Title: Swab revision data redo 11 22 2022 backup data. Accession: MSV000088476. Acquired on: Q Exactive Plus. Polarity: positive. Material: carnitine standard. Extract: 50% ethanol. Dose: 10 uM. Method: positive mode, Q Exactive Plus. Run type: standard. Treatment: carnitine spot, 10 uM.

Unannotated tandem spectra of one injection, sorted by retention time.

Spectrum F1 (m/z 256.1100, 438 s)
strong (>30%): 71.0862 200.0778

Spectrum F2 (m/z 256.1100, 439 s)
strong (>30%): 51.9953 55.0551 62.9408 68.9429 173.0171 200.0790

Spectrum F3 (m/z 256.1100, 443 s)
strong (>30%): 56.0030 171.9491 182.0686 200.0791

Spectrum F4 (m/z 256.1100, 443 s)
strong (>30%): 57.0704 127.0694 200.0786 202.2496 212.9560

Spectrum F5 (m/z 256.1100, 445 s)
strong (>30%): 54.0131 78.9058 223.1789 228.0731

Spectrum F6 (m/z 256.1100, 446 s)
strong (>30%): 68.8884 166.0416 200.0788 228.0751

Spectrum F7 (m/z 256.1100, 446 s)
strong (>30%): 66.8993 137.0231 143.8397 229.0931

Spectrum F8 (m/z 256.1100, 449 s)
strong (>30%): 200.0785 256.1083

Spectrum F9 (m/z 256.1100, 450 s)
strong (>30%): 164.0518 172.8055 200.0785 240.1805

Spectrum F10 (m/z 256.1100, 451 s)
strong (>30%): 58.0550 95.0611 193.2404 228.0746 242.2075 247.3120

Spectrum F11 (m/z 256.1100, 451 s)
strong (>30%): 55.9880 109.1020 171.2118 200.0788 208.9171 220.1399 228.0727

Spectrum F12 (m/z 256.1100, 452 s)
strong (>30%): 100.8552 137.0234 138.0263 178.1490 200.0794

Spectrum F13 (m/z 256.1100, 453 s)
strong (>30%): 57.0707 81.0708 99.8655 200.0790

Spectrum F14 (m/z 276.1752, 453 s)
strong (>30%): 70.4588 96.6158
medium (5-30%): 53.7771 59.6093 83.5368 104.3699 116.0184 139.2387 216.5510

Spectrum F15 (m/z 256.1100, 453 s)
strong (>30%): 50.9551 57.0707 200.0788 204.7625

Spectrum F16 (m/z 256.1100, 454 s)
strong (>30%): 70.1302 96.6151
medium (5-30%): 51.3900 70.2142 71.5687 85.4982 200.0795

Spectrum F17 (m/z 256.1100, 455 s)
strong (>30%): 109.0236 196.1727 200.0777 213.9422

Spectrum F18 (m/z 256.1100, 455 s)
strong (>30%): 135.9660 158.0674

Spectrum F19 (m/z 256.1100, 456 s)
strong (>30%): 67.9104 155.0136 200.0795 225.2445 228.0741

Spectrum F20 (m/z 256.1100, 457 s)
strong (>30%): 125.0734 200.0789 239.1482

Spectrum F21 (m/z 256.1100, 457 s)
strong (>30%): 73.1055 200.0787 228.0726

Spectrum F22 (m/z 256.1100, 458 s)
strong (>30%): 159.2039 200.0787
medium (5-30%): 66.0734 233.2770

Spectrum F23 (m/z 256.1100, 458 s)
strong (>30%): 50.0232 59.0376 182.0677 200.0781 249.7383

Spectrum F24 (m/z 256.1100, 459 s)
strong (>30%): 121.8327 137.0238 178.1260 194.7937 200.0782 204.0317 256.1098

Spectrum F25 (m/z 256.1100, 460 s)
strong (>30%): 57.9938 71.0492 97.1323 200.0784

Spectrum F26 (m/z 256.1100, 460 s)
strong (>30%): 182.0684 200.0786 228.0742 228.8365

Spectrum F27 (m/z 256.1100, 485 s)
strong (>30%): 57.0706 137.0236 193.0800 200.0791
medium (5-30%): 246.9247

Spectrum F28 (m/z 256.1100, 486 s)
strong (>30%): 137.0230 150.0771 200.0792 228.0730
medium (5-30%): 57.0705 66.9541 188.8673

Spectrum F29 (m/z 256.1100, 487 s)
strong (>30%): 57.0705 110.0258 137.0232 138.0269 200.0785 256.1076

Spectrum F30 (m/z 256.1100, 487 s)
strong (>30%): 108.9630 200.0796 246.2901
medium (5-30%): 61.9333
